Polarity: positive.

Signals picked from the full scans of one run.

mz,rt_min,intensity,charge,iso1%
305.030,4.98,3.1e1,-,-
499.082,4.98,3.1e1,-,-
527.104,4.98,3.1e1,-,-
748.086,4.98,3.1e1,-,-
363.070,4.99,1.4e2,1,22
719.097,4.99,1.2e2,-,-
739.095,4.99,6.5e1,-,-
799.341,4.99,5.8e1,-,-
718.062,4.99,3.6e1,-,-
360.117,5.00,3.9e1,-,-
403.005,5.00,3.7e1,-,-
102.018,5.02,4.8e1,-,-
182.191,5.07,8.1e1,1,17
111.985,5.07,3.4e1,-,-
335.060,5.12,6.1e1,-,-
559.203,5.12,4.8e1,-,-
541.193,5.12,3.1e1,-,-
317.053,5.13,3.3e1,-,-
154.992,5.14,3.8e1,-,-
186.960,5.17,6.4e1,-,-
237.113,5.18,6.3e1,-,-
238.097,5.21,5.4e1,-,-
400.145,5.21,4.9e1,-,-
437.074,5.22,4.5e1,-,-
154.988,5.22,4.1e1,-,-
222.099,5.23,9.0e1,-,-
128.953,5.23,7.2e1,-,-
188.113,5.23,6.0e1,-,-
335.063,5.29,3.4e1,-,-
481.192,5.30,3.0e1,-,-
186.956,5.31,7.0e1,-,-
487.134,5.31,4.6e1,-,-
237.114,5.34,6.8e1,-,-
102.015,5.34,6.6e1,-,-
115.966,5.38,3.0e1,-,-
615.169,5.41,4.2e1,1,32
502.171,5.41,3.9e1,-,-
1202.403,5.42,1.0e2,1,80
207.067,5.42,8.5e1,-,-
154.990,5.42,4.1e1,-,-
638.251,5.42,3.5e1,-,-
631.148,5.42,3.5e1,-,-
592.182,5.43,1.3e2,1,50
624.227,5.43,6.6e1,-,-
559.157,5.44,4.3e1,-,-
647.121,5.44,3.5e1,-,-
692.112,5.45,3.9e1,-,-
647.130,5.47,3.1e1,-,-
610.215,5.53,6.8e1,-,-
186.959,5.62,7.5e1,1,11
575.177,5.69,1.4e2,-,-
202.128,5.70,5.4e1,-,-
576.193,5.72,4.4e1,-,-
592.180,5.73,7.9e1,-,-
207.069,5.73,7.1e1,-,-
207.154,5.73,4.1e1,-,-
309.229,5.74,6.5e1,-,-
592.187,5.75,5.4e1,-,-
111.985,5.75,3.8e1,-,-
186.959,5.76,7.7e1,-,-
207.066,5.76,6.2e1,-,-
809.326,5.76,5.8e1,1,47
331.208,5.78,3.7e1,-,-
158.004,5.80,1.3e2,-,-
143.039,5.83,3.1e1,-,-
154.991,5.89,5.4e1,-,-
102.017,5.89,5.2e1,-,-
534.046,5.91,6.5e1,1,30
434.076,5.91,5.6e1,-,-
875.296,5.91,3.7e1,-,-
533.042,5.91,3.7e1,-,-
202.127,5.92,1.2e2,1,17
532.047,5.92,1.2e2,-,-
252.110,5.92,1.1e2,-,-
138.129,5.92,1.0e2,1,12
422.127,5.92,8.4e1,-,-
218.105,5.93,7.3e1,1,14
635.271,5.97,4.7e1,-,-
186.961,6.00,6.5e1,-,-
325.109,6.01,4.3e1,1,26
369.122,6.05,4.6e1,-,-
143.041,6.09,3.2e1,-,-
111.984,6.10,3.9e1,-,-
154.988,6.11,3.8e1,-,-
543.206,6.12,5.2e1,-,-
149.959,6.12,3.2e1,-,-
575.173,6.18,9.2e1,-,-
576.185,6.19,3.3e1,-,-
575.182,6.27,9.4e1,-,-
154.993,6.28,3.8e1,-,-
154.989,6.33,4.5e1,-,-
149.954,6.33,3.7e1,-,-
191.146,6.34,4.6e1,-,-
186.958,6.35,8.1e1,-,-
525.198,6.35,7.6e1,1,36
543.212,6.36,1.4e2,1,34
596.131,6.37,3.1e1,-,-
677.279,6.38,3.4e1,-,-
102.015,6.41,5.2e1,-,-
154.994,6.49,4.2e1,-,-
111.985,6.50,4.8e1,-,-
149.957,6.53,3.4e1,-,-
143.041,6.57,3.4e1,-,-
111.985,6.58,4.3e1,-,-
154.990,6.59,4.7e1,-,-
186.962,6.64,8.5e1,-,-
169.979,6.66,3.5e1,-,-
647.277,6.68,5.3e1,-,-
149.953,6.71,4.2e1,-,-
128.953,6.76,9.8e1,-,-
182.971,6.82,3.5e1,-,-
115.966,6.87,3.0e1,-,-
141.961,6.87,8.9e1,-,-
154.992,6.89,4.5e1,-,-
111.986,6.93,4.2e1,-,-
112.020,6.97,3.3e1,-,-
130.009,7.04,7.9e1,-,-
111.985,7.09,4.6e1,-,-
156.969,7.09,3.3e1,-,-
143.041,7.23,3.0e1,-,-
149.954,7.29,4.5e1,-,-
141.959,7.33,6.7e1,-,-
130.007,7.37,6.7e1,-,-
154.990,7.43,5.3e1,-,-
169.979,7.45,3.8e1,1,13
159.967,7.51,3.2e1,-,-
171.992,7.53,3.4e1,-,-
154.992,7.53,4.8e1,-,-
141.961,7.55,6.9e1,-,-
149.956,7.66,4.2e1,-,-
130.968,7.68,1.2e2,-,-
154.988,7.70,4.7e1,-,-
111.987,7.75,4.4e1,-,-
154.989,7.81,5.3e1,-,-
154.993,7.88,4.7e1,-,-
169.980,7.88,3.3e1,-,-
482.229,7.97,5.4e1,-,-
154.990,7.98,4.4e1,-,-
518.108,8.00,3.5e1,-,-
482.224,8.02,5.4e1,-,-
317.048,8.04,3.1e1,-,-
154.994,8.06,3.9e1,-,-
169.978,8.06,3.4e1,-,-
186.959,8.10,1.0e2,-,-
149.956,8.14,5.0e1,-,-
169.981,8.15,3.5e1,-,-
143.044,8.16,3.0e1,-,-
141.963,8.19,6.9e1,-,-
112.017,8.23,5.8e1,-,-
228.197,8.25,5.9e1,-,-
141.960,8.27,6.8e1,-,-
186.959,8.31,1.0e2,-,-
169.978,8.35,3.2e1,-,-
171.992,8.36,3.1e1,-,-
182.976,8.37,4.2e1,-,-
154.990,8.40,5.4e1,-,-
111.985,8.42,4.7e1,-,-
186.956,8.46,9.7e1,-,-
154.993,8.46,4.2e1,-,-
159.967,8.46,3.0e1,-,-
128.953,8.47,9.8e1,-,-
141.961,8.48,6.9e1,-,-
130.009,8.53,8.5e1,-,-
154.989,8.54,4.6e1,-,-
186.957,8.60,9.7e1,1,8
171.993,8.64,3.2e1,-,-
102.014,8.69,4.5e1,-,-
171.998,8.69,3.2e1,-,-
169.979,8.71,3.5e1,-,-
154.991,8.74,4.3e1,-,-
111.985,8.74,4.3e1,-,-
102.015,8.84,4.2e1,-,-
154.989,8.85,5.1e1,-,-
154.992,8.91,4.4e1,-,-
267.123,8.92,1.0e2,-,-
466.225,8.92,7.0e1,1,41
369.171,8.92,4.5e1,-,-
432.239,8.93,1.2e2,-,-
121.066,8.93,1.1e2,1,11
171.990,8.93,3.0e1,-,-
105.071,8.94,1.5e2,-,-
474.250,8.94,1.1e2,1,35
790.388,8.94,8.6e1,1,61
409.165,8.95,7.4e1,1,30
486.099,8.95,6.3e1,-,-
487.109,8.96,3.8e1,-,-
425.140,8.97,5.7e1,-,-
419.228,9.01,8.1e1,-,-
139.989,9.01,3.4e1,-,-
389.188,9.06,5.9e1,-,-
369.176,9.06,3.0e1,-,-
487.113,9.07,3.0e1,-,-
409.164,9.10,4.9e1,1,37
169.979,9.12,3.5e1,-,-
115.967,9.12,3.0e1,-,-
102.015,9.17,4.0e1,-,-
288.290,9.23,3.7e1,-,-
158.005,9.24,9.5e1,-,-
110.019,9.25,5.7e1,-,-
267.126,9.28,5.6e1,-,-
